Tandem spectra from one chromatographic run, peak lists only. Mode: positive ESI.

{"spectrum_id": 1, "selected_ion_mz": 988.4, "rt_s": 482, "peaks": [[988.4, 999], [970.3, 173], [972.4, 138], [713.2, 129], [973.4, 108], [971.4, 105], [818.2, 91], [715.2, 86], [926.4, 85], [938.3, 84], [858.2, 70], [787.3, 68], [974.4, 67], [871.3, 64]]}

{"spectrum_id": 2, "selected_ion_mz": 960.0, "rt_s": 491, "peaks": [[864.3, 999], [960.0, 983], [946.4, 799], [490.9, 738], [760.8, 738], [933.4, 738], [193.1, 722], [744.3, 707], [958.0, 707], [410.2, 676], [816.1, 676], [302.1, 661], [809.4, 661], [763.3, 645]]}

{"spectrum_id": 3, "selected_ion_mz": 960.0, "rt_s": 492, "peaks": [[255.2, 999], [508.9, 935], [930.9, 902], [292.2, 838], [382.8, 838], [197.1, 774], [864.4, 774], [116.1, 741], [227.0, 741], [419.0, 725], [444.2, 725], [890.2, 725], [957.5, 709], [758.8, 693]]}

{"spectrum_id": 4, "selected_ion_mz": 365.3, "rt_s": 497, "peaks": [[263.2, 999], [365.3, 575], [264.2, 222], [251.2, 133], [222.2, 114], [347.3, 72], [206.6, 70], [365.1, 70], [262.7, 69], [226.9, 67], [237.1, 67], [199.7, 62], [149.1, 61], [183.3, 61]]}

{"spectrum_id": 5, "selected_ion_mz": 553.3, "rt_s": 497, "peaks": [[553.3, 999], [551.4, 110], [477.2, 92], [206.0, 84], [419.2, 82], [514.9, 82], [330.9, 77], [226.9, 70], [430.0, 70], [215.2, 65], [281.1, 65], [299.0, 62], [144.1, 59], [553.1, 59]]}

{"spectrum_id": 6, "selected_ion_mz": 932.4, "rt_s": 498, "peaks": [[928.4, 999], [929.4, 572], [927.4, 187], [879.4, 143], [911.5, 129], [930.5, 108], [932.4, 107], [878.4, 95], [827.4, 89], [641.3, 85], [912.4, 80], [154.1, 79], [555.2, 79], [757.3, 78]]}

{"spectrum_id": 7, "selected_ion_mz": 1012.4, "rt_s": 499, "peaks": [[1012.4, 999], [948.4, 309], [950.4, 168], [949.4, 148], [159.0, 112], [226.9, 107], [926.4, 105], [277.1, 103], [646.8, 93], [911.4, 93], [210.7, 90], [771.0, 85], [604.2, 83], [982.4, 80]]}

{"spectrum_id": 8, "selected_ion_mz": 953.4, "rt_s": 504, "peaks": [[949.4, 999], [950.4, 864], [951.4, 385], [948.4, 146], [931.4, 106], [953.4, 85], [849.4, 84], [850.3, 62], [848.4, 61], [932.4, 56], [888.4, 55], [950.6, 55], [749.3, 49], [127.1, 47]]}

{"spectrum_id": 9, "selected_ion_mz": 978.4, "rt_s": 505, "peaks": [[978.4, 999], [362.9, 68], [960.4, 62], [916.4, 59], [878.3, 52], [961.4, 52], [763.3, 49], [369.1, 43], [880.2, 41], [227.0, 38], [262.9, 37], [689.3, 37], [430.9, 36], [573.3, 36]]}

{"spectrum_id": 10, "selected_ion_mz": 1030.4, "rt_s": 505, "peaks": [[962.4, 999], [963.4, 532], [964.4, 242], [965.4, 186], [966.4, 67], [964.6, 62], [941.4, 56], [862.4, 55], [886.4, 55], [402.2, 52], [967.4, 50], [318.0, 49], [931.4, 49], [408.2, 48]]}

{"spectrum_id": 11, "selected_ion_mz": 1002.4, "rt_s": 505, "peaks": [[1002.4, 999], [769.2, 258], [987.4, 255], [787.3, 210], [986.4, 192], [984.4, 187], [985.4, 180], [1000.7, 173], [941.4, 166], [903.3, 150], [970.3, 146], [942.4, 141], [973.4, 135], [362.9, 125]]}

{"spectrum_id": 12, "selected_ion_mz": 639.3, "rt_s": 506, "peaks": [[639.3, 999], [538.3, 245], [521.3, 237], [565.2, 197], [547.2, 175], [537.2, 164], [539.3, 158], [451.2, 147], [494.3, 136], [466.2, 131], [493.3, 131], [637.3, 110], [461.7, 109], [465.2, 109]]}

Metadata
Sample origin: Cyanobacteria
MS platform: maXis
Preparation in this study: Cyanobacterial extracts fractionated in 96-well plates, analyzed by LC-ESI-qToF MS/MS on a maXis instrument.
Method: LC-ESI-qToF MS/MS, maXis
Data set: Cyanobacteria
